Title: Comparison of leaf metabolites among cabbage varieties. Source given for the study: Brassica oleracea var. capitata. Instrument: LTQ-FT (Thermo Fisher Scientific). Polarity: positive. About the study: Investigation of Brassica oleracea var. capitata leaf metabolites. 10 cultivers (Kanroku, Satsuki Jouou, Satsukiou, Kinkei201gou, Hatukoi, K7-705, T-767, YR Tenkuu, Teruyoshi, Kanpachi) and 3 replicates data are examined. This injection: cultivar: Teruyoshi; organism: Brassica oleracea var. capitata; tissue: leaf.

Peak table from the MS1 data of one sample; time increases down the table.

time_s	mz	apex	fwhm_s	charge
2241	382.029	2.2e4	13	-
2241	315.093	1.9e4	18	-
2241	359.261	7.6e3	13	-
2241	611.264	7.3e3	22	-
2243	381.035	3.2e4	7	-
2244	551.351	3.8e4	20	-
2244	1495.783	1.7e4	14	-
2244	640.286	1.1e4	54	-
2246	610.210	1.2e4	41	-
2248	631.396	1.3e4	25	-
2248	266.227	7.6e3	85	-
2250	612.208	1.4e4	44	-
2250	143.118	9.3e3	41	-
2252	382.029	2.6e4	11	-
2252	308.000	2.2e4	7	-
2253	309.997	2.2e4	66	-
2253	469.339	1.0e4	49	-
2253	818.393	4.5e3	11	-
2255	223.531	9.0e3	11	-
2257	540.622	9.3e3	90	-
2257	470.341	6.3e3	17	-
2259	254.089	1.1e4	23	-
2261	1119.649	1.5e4	36	-
2261	327.271	9.7e3	75	-
2262	382.029	2.7e4	19	-
2262	377.046	1.2e4	52	-
2262	1124.721	1.1e4	43	-
2262	554.175	1.0e4	26	-
2264	541.273	6.6e3	23	-
2266	541.613	1.4e4	36	-
2266	223.533	1.1e4	31	-
2268	810.436	1.8e4	266	-
2268	480.157	9.6e3	19	-
2268	726.377	8.6e3	14	-
2268	469.361	7.6e3	30	-
2270	249.206	2.2e4	12	-
2270	1123.750	9.0e3	35	-
2270	383.367	8.4e3	20	-
2274	1101.735	1.1e4	32	-
2274	626.277	6.7e3	16	-
2276	382.029	2.8e4	20	-
2276	1101.769	6.5e3	18	-
2278	1121.731	1.6e4	62	-
2280	309.997	1.9e4	14	-
2282	308.000	1.9e4	41	-
2282	249.206	1.8e4	20	-
2282	810.955	8.5e3	68	-
2284	1495.791	1.6e4	28	-
2286	315.093	1.6e4	52	-
2286	463.130	1.3e4	92	-
2286	1118.764	1.2e4	134	-
2286	610.210	9.5e3	38	-
2292	254.089	1.0e4	54	-
2292	726.389	8.1e3	18	-
2292	376.021	6.8e3	65	-
2294	1124.753	6.1e3	14	-
2296	1102.621	1.0e4	86	-
2298	812.419	1.2e4	52	-
2298	608.267	1.1e4	34	-
2300	308.000	2.3e4	32	-
2300	249.206	2.0e4	22	-
2300	224.185	9.9e3	22	-
2300	235.165	6.9e3	20	-
2302	377.032	2.0e4	145	-
2302	359.261	7.8e3	20	-
2302	1101.762	7.3e3	24	-
2304	1125.603	5.8e3	30	-
2308	382.029	2.9e4	34	-
2308	811.878	7.2e3	34	-
2310	381.035	3.5e4	16	-
2310	551.351	3.4e4	26	-
2310	1104.704	1.3e4	96	-
2310	389.111	1.2e4	24	-
2310	811.902	1.0e4	22	-
2312	1123.717	1.7e4	36	1
2312	695.464	1.2e4	65	-
2312	267.236	9.4e3	30	-
2314	249.206	2.2e4	22	-
2314	818.914	1.8e4	109	-
2314	605.380	1.2e4	75	-
2314	469.339	9.2e3	95	-
2316	1495.772	1.5e4	42	-
2316	810.453	1.2e4	26	-
2316	541.612	8.6e3	20	-
2316	143.118	6.1e3	30	-
2318	1101.618	1.4e4	100	-
2318	726.376	1.2e4	34	-
2318	1119.767	8.3e3	22	-
2320	608.267	1.2e4	49	-
2322	379.043	1.1e4	64	-
2322	235.185	7.5e3	38	-
2324	381.035	3.3e4	14	-
2326	389.111	1.0e4	24	-
2326	726.389	6.0e3	18	-
2328	612.207	1.5e4	67	-
2328	376.287	7.7e3	16	-
2330	249.206	2.2e4	35	-
2330	377.046	9.8e3	22	-
2332	540.604	1.9e4	60	-
2332	726.344	1.4e4	14	1
2334	376.021	1.0e4	34	-
2334	611.263	9.2e3	48	-
2334	609.235	8.9e3	55	-
2334	378.018	8.7e3	61	-
2336	1120.656	1.2e4	49	-
2336	694.452	9.9e3	30	-
2336	551.330	7.6e3	29	-
2340	382.029	2.6e4	33	-
2340	541.615	1.4e4	26	-
2342	308.000	2.5e4	18	-
2342	612.289	1.2e4	99	-
2342	811.440	8.7e3	45	-
2344	309.997	2.2e4	68	-
2344	610.210	9.2e3	76	-
2344	235.186	7.9e3	35	-
2346	863.491	9.0e3	39	-
2348	1118.791	7.5e3	26	-
2348	1124.752	6.9e3	21	-
2350	610.274	1.8e4	55	-
2350	376.058	5.3e3	16	-
2352	266.232	4.0e4	57	-
2352	1118.647	1.9e4	217	-
2354	520.348	1.2e4	10	-
2354	389.111	1.1e4	39	-
2354	1102.620	1.0e4	71	-
2354	710.475	7.2e3	10	-
2356	551.853	2.8e4	97	-
2358	628.194	1.7e4	76	-
2360	541.281	3.5e4	86	-
2360	382.035	5.7e3	21	-
2362	254.089	8.8e3	46	-
2364	478.290	3.5e4	14	-
2364	338.341	2.4e4	27	-
2364	1121.730	1.6e4	74	-
2364	726.345	1.1e4	31	-
2364	343.266	1.0e4	97	-
2364	223.534	1.0e4	19	-
2366	382.029	2.7e4	46	-
2366	383.367	1.3e4	31	-
2366	469.361	9.0e3	27	-
2366	609.316	5.9e3	33	-
2368	693.448	2.3e4	126	-
2368	249.206	2.1e4	35	-
2368	610.296	1.5e4	12	-
2370	812.420	1.2e4	31	-
2371	478.278	1.8e4	10	-
2371	377.046	1.2e4	27	-
2371	1123.748	9.1e3	75	-
2371	1125.607	6.6e3	25	-
2373	379.029	1.1e4	25	-
2373	223.532	8.1e3	12	-
2375	1124.722	1.1e4	19	-
2375	1102.739	9.2e3	19	-
2377	253.086	3.7e4	64	-
2377	540.604	1.9e4	14	-
2379	611.263	7.8e3	19	-
2381	224.185	1.1e4	45	-
2381	469.347	1.1e4	12	-
2381	811.439	6.6e3	20	-
2385	540.622	9.2e3	70	-
2387	811.902	1.2e4	37	-
2387	1101.766	7.2e3	50	-
2389	309.997	2.2e4	48	-
2389	545.943	1.4e4	33	-
2389	810.955	9.4e3	85	-
2391	376.287	9.1e3	27	-
2391	1125.610	5.6e3	14	-
2393	338.341	3.4e4	29	-
2393	315.093	1.4e4	48	-
2395	389.111	1.5e4	31	-
2395	377.047	7.6e3	19	-
2395	382.036	5.8e3	19	-
2396	380.037	1.7e4	15	-
2398	463.130	1.6e4	66	-
2398	728.365	1.4e4	25	-
2400	338.341	3.7e4	7	-
2402	198.185	1.0e4	91	-
2402	738.507	8.1e3	19	-
2404	339.345	1.5e4	41	-
2404	341.250	1.1e4	27	-
2404	727.329	7.6e3	35	-
2406	449.266	2.1e4	37	-
2406	327.271	1.3e4	29	-
2406	694.451	8.7e3	41	-
2406	1124.753	6.7e3	43	-
2408	309.997	1.9e4	47	-
2408	308.000	1.7e4	21	-
2408	695.464	1.4e4	79	-
2408	728.366	1.1e4	25	-
2408	235.173	1.0e4	168	-
2408	379.046	8.6e3	17	-
2408	811.441	8.5e3	23	-
2408	701.438	8.2e3	27	-
2410	1102.629	8.4e3	12	-
2412	1119.648	1.8e4	49	-
2412	469.339	9.2e3	103	-
2414	383.367	1.3e4	27	-
2414	343.266	1.2e4	70	-
2416	253.086	2.8e4	15	-
2416	1118.764	1.2e4	16	-
2416	345.282	1.1e4	18	-
2416	610.211	8.0e3	12	-
2418	726.376	1.4e4	20	-
2418	1125.610	8.6e3	37	-
2418	810.833	6.0e3	22	-
2420	235.165	5.6e3	12	-
2422	308.000	2.4e4	17	-
2422	810.453	1.0e4	122	-
2422	311.994	8.3e3	18	-
2422	391.284	8.2e3	24	-
2424	249.206	1.9e4	38	-
2426	1104.705	1.3e4	70	-
2426	378.018	7.5e3	40	-
2426	382.019	6.6e3	29	-
2426	1118.797	4.8e3	23	-
2428	863.492	9.4e3	41	-
2429	599.409	3.8e4	11	-
2429	299.149	1.6e4	12	-
2429	647.391	1.5e4	58	-
2429	480.157	1.5e4	53	-
2429	460.269	1.4e4	7	-
2431	867.372	1.8e4	10	-
2431	1017.516	1.8e4	9	2
2431	794.236	1.6e4	12	-
2431	811.902	1.5e4	20	-
2431	532.282	1.4e4	10	-
2431	376.305	1.3e4	14	-
2431	376.287	1.0e4	59	-
2431	532.307	5.8e3	16	-
2433	432.225	3.6e4	12	-
2433	649.384	3.3e4	12	1
2433	846.396	1.6e4	10	-
2433	790.224	1.5e4	12	-
2433	790.202	1.3e4	10	-
2433	433.236	1.2e4	11	-
2433	611.262	8.6e3	18	-
2434	812.418	1.4e4	43	-
2434	1102.621	1.3e4	53	-
2434	738.506	1.0e4	12	-
2436	780.544	1.4e4	31	-
2436	327.271	1.2e4	28	-
2438	541.281	4.0e4	41	-
2438	249.206	1.9e4	12	-
2438	540.938	1.3e4	9	-
2442	327.271	1.6e4	11	-
2442	1121.731	1.4e4	30	-
2442	694.452	1.4e4	11	-
2442	617.513	9.8e3	9	-
2442	378.049	5.4e3	21	-
2443	540.604	1.6e4	50	-
2443	1103.625	6.4e3	15	-
2445	253.086	2.6e4	24	-
2445	249.206	1.8e4	41	-
2445	1118.764	9.4e3	31	-
2445	540.622	8.9e3	59	-
2447	266.232	3.8e4	41	-
2447	308.000	2.2e4	13	-
2447	727.328	6.3e3	8	-
2449	284.333	1.4e4	15	-
2449	235.185	9.1e3	37	-
2451	1101.765	8.2e3	15	-
2451	811.875	6.9e3	17	-
2453	541.281	3.4e4	15	-
2453	377.038	3.0e4	47	-
2453	551.853	2.3e4	45	-
2453	778.523	2.2e4	26	1
2453	610.272	1.8e4	28	-
2453	253.086	1.6e4	13	-
2453	224.185	1.0e4	72	-
2453	726.389	9.6e3	26	-
2455	315.093	1.6e4	13	-
2455	359.752	1.0e4	21	-
2455	379.044	9.7e3	15	-
2455	609.315	6.2e3	21	-
2457	610.211	8.5e3	33	-
2459	378.017	1.0e4	21	-
2462	327.271	1.2e4	15	-
2462	338.334	1.2e4	30	-
2462	640.287	1.1e4	19	-
2462	343.266	9.1e3	28	-
2462	1139.571	8.2e3	34	1
2464	308.000	2.2e4	13	-
2464	657.265	7.4e3	9	-
2466	718.582	1.3e4	25	-
2466	235.173	1.1e4	106	-
2466	376.021	9.4e3	56	-
2466	812.420	9.2e3	11	-
2466	223.536	8.9e3	15	-
2468	315.093	1.4e4	41	-
2470	380.039	1.4e4	19	-
2470	377.046	9.9e3	50	-
2472	223.540	8.4e3	15	-
2472	738.505	8.3e3	20	-
2474	339.345	3.3e4	28	-
2474	339.337	5.2e3	19	-
2475	266.232	3.3e4	37	-
2475	358.367	3.1e4	7	-
2475	309.997	1.8e4	30	-
2475	1124.754	1.1e4	18	-
2475	389.111	1.1e4	24	-
2475	727.330	1.1e4	62	-
2475	359.261	8.8e3	13	-
2477	308.000	2.6e4	28	-
2479	249.206	1.8e4	20	-
2479	341.250	1.2e4	55	-
2479	235.165	6.9e3	47	-
2481	383.367	1.6e4	42	-
2483	381.035	3.1e4	11	-
2483	718.583	1.1e4	16	-
2485	1104.706	1.1e4	47	-
2485	1101.769	9.0e3	26	-
2485	311.994	7.7e3	13	-
2486	470.357	2.9e4	105	-
2486	778.499	2.1e4	123	-
2486	1101.617	1.8e4	20	-
2486	537.149	7.1e3	11	-
2486	198.185	6.4e3	20	-
2488	223.534	1.1e4	9	-
2488	727.347	1.0e4	25	-
2488	223.531	8.2e3	16	-
2488	1120.647	6.5e3	24	-
2490	339.345	3.4e4	24	-
2490	327.271	1.8e4	49	-
2490	540.604	1.5e4	18	-
2490	779.527	1.3e4	18	-
2490	710.476	6.5e3	18	-
2492	309.997	1.8e4	29	-
2492	810.454	1.1e4	161	-
2492	391.284	9.0e3	18	-
2492	381.026	6.3e3	23	-
2494	463.130	2.0e4	56	-
2494	223.535	8.4e3	18	-
2496	345.282	1.1e4	63	-
2496	376.021	1.1e4	79	-
2496	1218.775	9.0e3	29	-
2497	818.914	1.7e4	22	-
2497	726.390	7.9e3	23	-
2499	381.035	3.5e4	25	-
2499	1121.730	1.3e4	45	-
2499	540.928	1.1e4	51	-
2499	758.568	1.0e4	13	-
2499	376.288	7.7e3	16	-
2499	610.211	7.2e3	15	-
2499	235.165	5.7e3	23	-
2501	726.345	1.5e4	29	-
2501	338.345	1.0e4	32	-
2501	1125.604	7.9e3	60	-
2501	379.045	7.9e3	31	-
2503	603.365	1.1e4	21	-
2503	338.348	5.7e3	12	-
2505	308.000	2.4e4	14	-
2505	253.086	2.1e4	29	-
2505	339.338	6.0e3	12	-
2505	541.262	5.6e3	16	-
2506	780.544	1.7e4	52	-
2506	496.354	1.2e4	9	-
2506	810.954	9.5e3	38	-
2506	1219.777	5.4e3	16	-
2510	610.273	1.7e4	43	-
2510	718.582	1.1e4	27	-
2512	382.029	2.7e4	24	-
2512	383.367	1.6e4	25	-
2512	694.451	1.4e4	16	-
2512	545.943	1.2e4	65	-
2512	556.172	9.7e3	21	-
2512	778.559	7.9e3	20	-
2513	339.345	3.7e4	27	-
2513	223.531	9.5e3	10	-
2513	537.149	8.5e3	9	-
2515	449.265	1.7e4	14	-
2515	338.334	1.6e4	107	-
2515	345.282	1.3e4	21	-
2515	1101.769	9.1e3	19	-
2515	235.165	5.4e3	16	-
2517	309.997	1.8e4	13	-
2517	377.046	1.3e4	29	-
2519	381.035	3.3e4	9	-
2519	1124.722	1.5e4	131	-
2519	812.420	1.3e4	37	-
2519	779.502	1.2e4	124	-
2519	540.621	1.1e4	18	-
2519	469.347	8.2e3	46	-
2521	1120.656	5.8e3	16	-
2522	583.414	2.6e4	16	1
2522	308.000	2.5e4	11	-
2522	309.997	2.3e4	9	-
2522	449.266	1.9e4	9	-
2522	539.623	1.4e4	20	-
2522	1118.763	1.3e4	22	-
2522	249.206	1.3e4	11	-
2522	341.250	1.1e4	78	-
2522	601.349	9.0e3	31	-
2524	253.086	2.0e4	11	-
2524	541.615	1.5e4	34	-
2524	733.463	8.9e3	13	-
2524	236.177	6.6e3	13	-
2528	726.377	7.4e3	9	-
2532	1495.771	1.8e4	388	-
2532	449.266	1.5e4	15	-
2533	327.271	2.0e4	17	-
